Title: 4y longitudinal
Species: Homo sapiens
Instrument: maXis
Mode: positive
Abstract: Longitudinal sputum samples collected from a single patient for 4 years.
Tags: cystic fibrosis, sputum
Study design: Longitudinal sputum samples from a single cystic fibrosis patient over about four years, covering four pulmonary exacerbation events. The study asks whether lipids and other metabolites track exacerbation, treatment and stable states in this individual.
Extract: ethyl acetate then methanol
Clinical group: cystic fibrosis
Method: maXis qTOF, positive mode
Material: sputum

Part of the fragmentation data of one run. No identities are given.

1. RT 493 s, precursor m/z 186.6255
95.087 512
97.990 361
123.122 378
133.119 126
138.950 479
139.103 50
148.869 344
149.122 999
160.112 546
170.082 420
171.111 109

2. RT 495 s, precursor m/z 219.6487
98.981 206
109.103 189
110.105 174
112.992 354
131.003 999
133.007 159
134.947 168
134.970 65
135.000 141
135.072 41
135.109 68
149.012 360
150.018 153
152.961 136
156.056 109
160.110 100
167.022 168
174.933 141
210.101 150

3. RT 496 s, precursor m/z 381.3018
100.998 205
112.028 999
112.990 166
113.029 220
121.037 169
131.000 525
132.998 151
134.991 136
137.140 235
149.013 474
151.016 154
209.035 160
216.959 169
223.048 625
224.055 184
225.059 217
231.100 208
245.059 172
262.249 154
279.086 196
282.307 139
313.202 163
323.229 335
324.232 220
325.251 187
327.218 205
331.211 278
337.218 154
341.243 284
342.236 211
342.306 163
359.247 408
360.245 356
360.251 172
363.180 145
379.284 154

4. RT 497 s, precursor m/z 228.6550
98.970 280
109.109 587
112.989 438
131.004 946
133.032 158
135.973 491
137.026 307
149.014 999
152.116 438
158.094 552
167.043 473
174.060 88
185.108 403
186.949 543
188.916 464
227.151 394

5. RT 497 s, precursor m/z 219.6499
79.979 75
95.084 245
98.977 310
100.992 130
108.026 153
111.120 138
112.994 275
113.996 165
116.934 88
130.886 75
130.968 100
131.002 999
149.016 283
151.006 130
167.020 130
170.965 90
171.989 128
180.946 35
200.002 138
218.106 100

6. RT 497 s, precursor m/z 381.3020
103.022 241
104.024 220
112.027 555
112.993 192
113.029 306
113.981 212
114.015 208
115.024 351
131.003 999
138.123 224
149.013 232
151.016 249
158.973 228
183.943 212
184.075 192
202.036 208
223.053 783
243.128 245
255.133 302
256.135 245
321.209 371
323.229 738
324.228 461
325.233 208
327.217 241
331.222 192
339.224 665
340.365 200
341.235 722
342.249 840
343.249 652
345.228 220
359.251 583
360.256 424
361.244 204
377.263 212

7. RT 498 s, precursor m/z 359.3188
91.057 143
93.066 215
95.087 655
96.085 147
97.090 194
98.974 153
98.994 157
99.083 157
100.990 239
107.085 314
109.102 999
111.119 188
123.117 307
125.086 174
131.002 191
135.115 164
137.128 235
179.181 153
212.920 198
241.129 170
245.062 157
249.270 181
251.141 174
262.091 188
285.282 228
305.124 130
321.215 184
323.229 508
324.236 153
333.250 160
340.372 133
341.242 147
342.246 160
343.233 249
349.215 150
357.238 194

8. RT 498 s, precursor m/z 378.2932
95.087 72
103.024 72
112.028 999
113.031 153
114.023 84
121.033 68
125.133 64
131.000 112
171.176 72
202.951 93
208.141 77
209.084 76
223.049 215
226.147 66
245.159 693
246.163 62
247.147 68
248.156 75
250.935 59
269.096 64
276.903 68
284.844 62
292.901 59
321.205 59
323.232 151
324.242 60
325.204 78
331.234 106
338.352 84
341.238 138
342.248 135
343.247 62
346.231 62
359.249 227
376.305 66
376.335 64

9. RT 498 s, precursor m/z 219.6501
95.086 163
97.102 122
98.975 132
102.966 101
109.105 104
116.992 174
131.002 999
132.004 146
133.035 97
149.013 214
150.010 120
167.015 94
167.034 137
171.033 177
183.000 68
191.017 125

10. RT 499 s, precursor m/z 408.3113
117.042 77
123.009 72
125.000 82
136.928 60
138.985 63
144.934 60
163.023 72
184.071 161
185.024 65
187.068 82
193.000 64
216.105 78
223.093 153
263.097 87
264.270 60
265.271 57
279.166 73
283.160 67
313.206 60
319.117 82
321.213 641
322.219 295
323.215 72
324.186 82
324.232 72
339.223 999
340.228 112
341.230 85
342.254 60
343.203 89
357.235 229
358.234 106
359.238 57
368.872 60
393.223 57
402.181 65

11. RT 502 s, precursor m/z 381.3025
97.104 280
98.974 180
109.103 176
111.114 222
112.028 615
112.992 451
114.021 297
131.002 999
131.999 263
150.019 196
150.132 255
158.961 242
167.020 234
191.072 297
223.057 226
224.050 272
227.049 238
235.068 217
241.130 213
260.087 284
323.230 510
324.237 397
325.229 184
327.219 242
341.129 251
341.238 610
342.239 681
342.862 192
345.229 289
352.264 171
359.247 602
360.260 322
363.217 280
363.252 255
377.262 401
378.261 192

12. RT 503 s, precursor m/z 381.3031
95.087 187
103.024 299
109.099 224
110.973 303
112.030 257
112.990 266
116.019 313
121.028 336
123.033 308
131.002 999
132.001 177
132.998 201
135.002 201
143.041 187
144.047 318
145.940 243
149.010 523
149.136 257
167.022 210
207.132 173
223.050 443
223.099 224
224.063 219
224.910 219
227.040 341
301.071 219
323.227 901
324.230 700
325.211 177
341.241 481
342.245 616
345.231 355
359.253 700
360.250 308
361.261 191
363.241 500

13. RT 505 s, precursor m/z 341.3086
95.085 999
97.103 782
109.026 516
109.105 450
110.111 541
111.116 425
123.117 533
135.113 383
173.153 291
181.098 682
187.172 441
201.186 500
209.093 425
215.206 375
284.300 100
285.742 100
297.178 425
299.935 142
302.197 341
304.985 150
338.678 416
341.309 408

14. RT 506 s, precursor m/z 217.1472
97.990 247
98.976 331
100.990 319
109.099 241
112.993 379
119.001 253
131.004 999
134.042 493
149.016 355
161.106 391
167.027 367
174.039 319
183.121 108
189.110 349

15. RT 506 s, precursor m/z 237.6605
98.976 529
111.120 320
112.990 124
131.003 867
132.004 188
133.039 205
149.015 999
167.024 209
182.938 209
184.181 290
193.141 201
219.151 239
223.120 81
227.100 154
231.791 184
232.940 179

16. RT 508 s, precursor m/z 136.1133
94.069 147
106.066 483
107.072 117
107.079 139
118.062 139
120.079 251
121.089 999
122.090 136
122.919 79
132.074 38
134.096 259
134.123 57
136.114 862

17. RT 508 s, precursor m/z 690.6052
109.022 71
124.999 50
139.911 48
175.046 65
182.093 74
184.075 369
226.971 52
230.922 48
262.926 59
264.280 47
311.182 60
329.137 52
329.186 56
330.900 49
331.153 54
331.189 54
332.294 625
333.300 165
344.197 51
350.887 49
372.205 52
378.277 54
379.040 49
379.206 48
381.303 999
382.302 160
382.979 53
385.237 94
489.222 48
492.375 56
551.506 54
556.794 56
597.086 51
653.507 49
654.524 62
665.733 53

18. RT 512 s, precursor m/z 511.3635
123.044 104
184.073 82
240.924 84
287.301 73
304.930 29
312.884 25
320.862 56
339.238 82
362.865 118
364.387 76
376.908 73
378.877 65
381.294 80
382.297 25
382.835 44
389.805 98
394.274 86
405.080 71
409.220 44
435.226 60
465.277 75
468.308 136
477.144 24
479.351 55
484.927 67
508.334 86
509.339 58
511.365 999

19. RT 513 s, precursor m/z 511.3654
158.971 205
198.990 129
220.934 115
236.116 147
254.047 142
256.253 118
264.134 191
276.913 97
277.141 89
283.324 152
285.170 115
292.047 126
295.085 131
305.323 168
313.208 118
317.204 105
322.854 121
336.849 110
341.114 102
357.244 107
359.246 126
371.794 110
373.277 157
376.305 131
381.302 102
417.304 136
428.184 102
428.345 97
447.278 100
460.306 123
464.401 118
475.211 157
496.335 121
504.339 170
509.843 105
511.362 999

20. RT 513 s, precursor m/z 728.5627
86.971 121
97.106 93
120.093 106
146.984 160
164.013 88
184.075 999
223.057 84
251.241 94
263.229 103
267.154 115
290.288 104
294.327 104
307.312 91
308.308 84
337.279 477
338.281 126
339.292 655
349.211 84
363.301 231
364.292 116
391.851 84
414.779 93
451.950 94
460.841 86
500.748 128
506.800 86
522.885 96
530.861 93
545.459 116
552.112 104
576.773 88
588.542 143
589.560 104
590.544 89
668.502 86
669.465 123

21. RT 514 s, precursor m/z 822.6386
165.022 66
183.072 56
184.074 999
185.081 63
226.954 53
251.121 55
314.085 49
330.900 62
360.889 57
389.306 46
466.845 63
473.201 46
504.355 54
570.829 49
617.587 62
637.966 73
685.097 50
695.459 47
721.095 46
731.629 59
732.868 56
736.687 55
754.535 127
755.540 62
756.557 56
757.547 56
761.547 75
763.563 109
764.582 55
768.588 57
779.512 75
818.574 48
819.607 117
820.544 81
820.624 67
822.640 127

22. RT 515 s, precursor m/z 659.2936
135.004 403
138.053 437
184.075 361
204.086 453
211.101 411
212.207 487
265.138 378
265.284 495
275.167 311
288.946 520
292.915 562
294.238 327
304.259 277
312.870 403
350.876 252
382.878 311
386.856 369
388.875 579
462.298 479
462.795 604
462.854 311
495.874 462
502.874 378
503.397 344
515.810 453
564.503 386
592.359 302
600.475 445
612.537 353
614.771 260
617.300 227
622.091 277
625.152 218
655.528 252
656.603 243
659.293 999

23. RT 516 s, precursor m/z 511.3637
137.819 26
174.152 60
174.957 60
176.106 62
216.920 78
220.990 130
249.047 114
255.123 106
267.128 90
282.320 88
311.305 40
323.180 78
337.803 86
338.879 94
339.216 124
343.194 92
344.892 60
345.839 110
355.810 134
373.154 92
383.259 110
395.152 88
427.102 82
443.293 96
447.868 104
457.335 76
471.302 78
487.059 32
500.236 88
505.108 38
507.217 72
507.522 62
507.805 32
508.293 44
511.365 999

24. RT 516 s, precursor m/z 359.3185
109.103 947
131.088 586
184.065 706
194.926 740
219.057 930
223.962 775
264.882 431
268.212 723
269.080 293
269.126 327
302.177 723
341.235 999

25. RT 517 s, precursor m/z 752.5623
123.122 295
146.980 511
164.010 525
184.073 999
185.089 267
186.082 291
215.186 244
217.199 291
226.953 258
265.965 249
270.982 286
279.271 291
297.253 267
330.274 267
339.288 249
355.165 267
361.274 291
365.269 258
389.310 497
389.354 291
390.314 403
394.278 253
413.261 253
439.317 249
549.497 305
565.516 263
571.473 713
611.531 431
612.556 258
613.560 324
632.248 249
691.535 286
696.511 300
707.492 769
750.543 530
752.556 385

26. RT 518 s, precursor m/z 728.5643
95.091 106
109.100 117
125.135 99
136.126 95
139.114 91
158.971 126
164.014 117
177.156 121
184.074 999
208.141 112
262.258 95
279.269 100
289.284 108
296.207 97
307.315 91
310.937 97
337.275 555
338.281 164
339.289 378
364.303 121
367.325 97
382.297 110
392.302 238
393.311 117
450.335 93
466.332 149
500.298 104
545.845 121
546.461 112
587.550 197
587.597 153
588.546 277
589.559 182
639.278 138
676.260 110
725.564 145

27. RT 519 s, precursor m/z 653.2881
147.116 229
158.968 144
184.075 277
186.087 258
226.955 214
246.188 144
269.149 236
273.107 192
292.190 177
311.284 210
312.052 177
329.102 225
352.987 166
353.015 155
385.167 159
391.162 159
393.066 177
402.856 144
409.081 159
410.102 184
423.838 166
429.037 372
464.873 151
465.114 221
485.102 170
490.844 159
541.163 398
544.414 199
597.218 682
597.314 166
597.772 206
598.210 800
599.232 284
610.028 147
650.909 181
653.287 999

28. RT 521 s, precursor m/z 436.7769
111.118 699
201.004 662
208.207 549
216.027 549
216.925 562
224.236 662
236.242 999
238.025 837
243.032 787
277.141 649
279.039 575
283.281 612
286.994 599
287.160 774
288.919 837
293.140 837
295.201 575
308.160 675
312.192 562
321.226 575
334.763 687
337.203 637
340.229 612
345.217 637
355.752 675
359.216 575
364.064 599
364.761 675
365.877 649
371.230 575
410.872 699
412.771 699
427.762 787
427.797 787
434.844 699
435.208 612

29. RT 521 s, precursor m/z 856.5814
146.976 121
184.075 390
185.087 90
387.279 84
409.164 90
437.225 98
458.860 100
483.223 88
513.949 76
550.257 100
558.486 107
563.879 94
573.371 90
598.818 123
609.851 80
628.421 98
638.770 109
673.478 90
697.772 115
715.702 76
717.716 100
769.609 88
771.482 86
772.521 98
790.575 90
792.602 92
795.283 129
806.547 78
808.057 88
809.552 98
815.633 80
852.711 92
853.708 96
854.649 119
854.718 76
856.587 999

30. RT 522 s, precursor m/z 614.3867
124.046 110
126.056 115
138.056 839
144.065 68
168.066 999
169.067 121
186.077 575
187.081 80
204.088 435
205.097 87
208.078 67
212.131 86
241.069 79
252.275 102
259.173 76
264.269 188
265.270 132
299.243 71
341.165 68
366.141 560
366.921 76
367.140 96
392.849 73
436.772 87
490.505 121
491.505 112
500.853 129
502.503 345
503.506 148
504.527 81
505.506 68
520.513 476
521.516 406
522.520 76
528.781 76
538.523 73

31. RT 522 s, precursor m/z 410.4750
109.030 88
125.001 98
158.199 113
162.947 150
163.016 125
167.066 140
184.073 168
186.228 103
187.229 143
189.014 113
206.042 105
208.949 128
215.180 158
226.024 150
242.291 133
257.146 105
264.273 120
278.073 100
297.219 103
318.290 98
319.188 163
321.215 93
324.874 115
331.222 88
339.228 208
342.269 100
346.843 148
350.291 85
356.152 93
357.227 110
358.236 118
361.214 98
371.230 110
392.293 133
406.732 105
410.474 999

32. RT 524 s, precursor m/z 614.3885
126.054 124
127.059 61
135.002 42
138.056 999
139.057 69
144.069 95
145.050 91
145.069 47
168.067 968
169.070 73
170.071 50
186.079 445
188.099 58
204.088 634
205.093 95
206.097 63
222.107 45
264.270 335
265.277 93
278.890 50
282.285 39
366.144 487
367.146 53
368.137 75
376.892 46
483.250 51
490.512 57
502.501 126
503.510 166
504.525 52
506.523 44
514.802 48
520.513 628
520.603 40
521.515 214
522.516 145

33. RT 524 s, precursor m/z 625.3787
165.094 122
168.073 165
226.951 229
253.286 139
256.272 129
264.271 999
264.300 201
265.276 332
305.072 122
349.319 120
367.148 134
390.100 124
392.056 131
407.310 127
410.872 143
448.875 122
460.238 131
497.264 134
497.751 124
497.786 131
502.500 143
503.505 127
505.251 158
505.515 158
516.836 151
520.512 163
523.828 143
560.911 153
568.202 124
571.209 148
616.382 648
616.869 172
617.376 127
617.646 129
618.378 136
622.033 172

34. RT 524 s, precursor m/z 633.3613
138.058 169
140.961 139
168.063 341
186.079 111
215.019 128
226.951 122
227.955 119
235.136 117
270.980 125
291.041 161
321.054 136
362.930 166
366.144 144
367.131 119
381.263 144
430.936 133
436.855 117
458.838 186
465.354 125
476.788 125
480.842 139
493.497 136
501.256 108
518.838 133
524.807 125
527.821 142
544.813 117
566.131 119
583.720 125
598.293 161
598.409 122
615.230 111
630.428 158
630.908 108
631.414 136
633.357 999

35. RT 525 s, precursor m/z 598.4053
215.133 592
232.136 477
300.888 407
317.002 495
341.309 380
344.914 486
349.267 433
376.919 380
392.880 212
400.881 583
431.811 407
437.866 221
445.340 212
452.267 248
462.812 469
466.127 283
466.162 133
525.829 221
527.204 504
528.781 371
534.835 362
566.240 362
595.307 336
595.373 416
598.403 999

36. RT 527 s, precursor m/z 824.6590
104.087 53
125.001 85
184.074 999
185.078 116
262.918 60
262.930 75
264.273 79
438.854 59
465.238 67
479.246 71
481.318 66
482.852 57
496.814 69
518.806 53
525.856 71
534.876 63
597.222 66
610.578 60
615.585 55
623.794 57
637.569 60
648.789 72
697.351 73
752.534 54
754.538 107
755.026 73
756.596 64
761.603 58
763.592 95
791.577 66
816.156 61
821.614 82
822.551 59
822.649 66
822.765 55
824.662 172

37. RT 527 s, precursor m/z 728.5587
97.067 118
119.087 144
136.119 175
159.137 118
164.009 139
184.075 999
221.230 144
240.933 131
289.258 178
307.302 434
335.262 139
337.276 387
338.894 188
339.288 335
340.300 160
361.278 128
363.284 125
367.326 319
368.315 513
381.305 437
386.234 118
390.277 139
392.298 212
462.302 146
522.799 141
544.493 131
550.832 123
564.550 157
585.500 131
589.558 222
666.493 186
667.495 248
669.447 228
669.492 199
683.499 144
725.546 123

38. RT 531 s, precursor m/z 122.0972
106.065 250
107.069 222
108.074 244
120.082 311
122.099 999

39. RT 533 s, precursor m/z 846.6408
122.031 317
146.981 335
184.073 999
189.170 359
279.133 305
328.864 239
329.244 317
336.933 431
398.903 395
429.874 263
433.248 269
440.223 269
463.201 263
487.378 251
488.479 251
510.575 275
520.163 275
638.790 305
641.590 233
648.631 269
659.595 245
661.546 335
694.438 233
721.469 269
732.496 311
733.401 299
782.571 664
784.555 251
785.569 251
787.550 239
788.557 532
798.564 335
819.514 257
839.438 269
843.513 269
846.644 515

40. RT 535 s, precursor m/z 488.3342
158.968 396
216.920 344
218.912 327
226.953 500
235.126 508
299.136 319
308.904 267
330.894 215
354.284 319
355.255 319
356.911 396
360.257 500
376.863 370
377.789 344
381.302 405
385.300 413
388.325 103
389.346 267
390.214 379
423.318 310
423.953 233
443.351 370
444.270 327
449.406 146
450.833 267
452.788 413
485.383 405
485.497 267
486.168 224
488.333 999
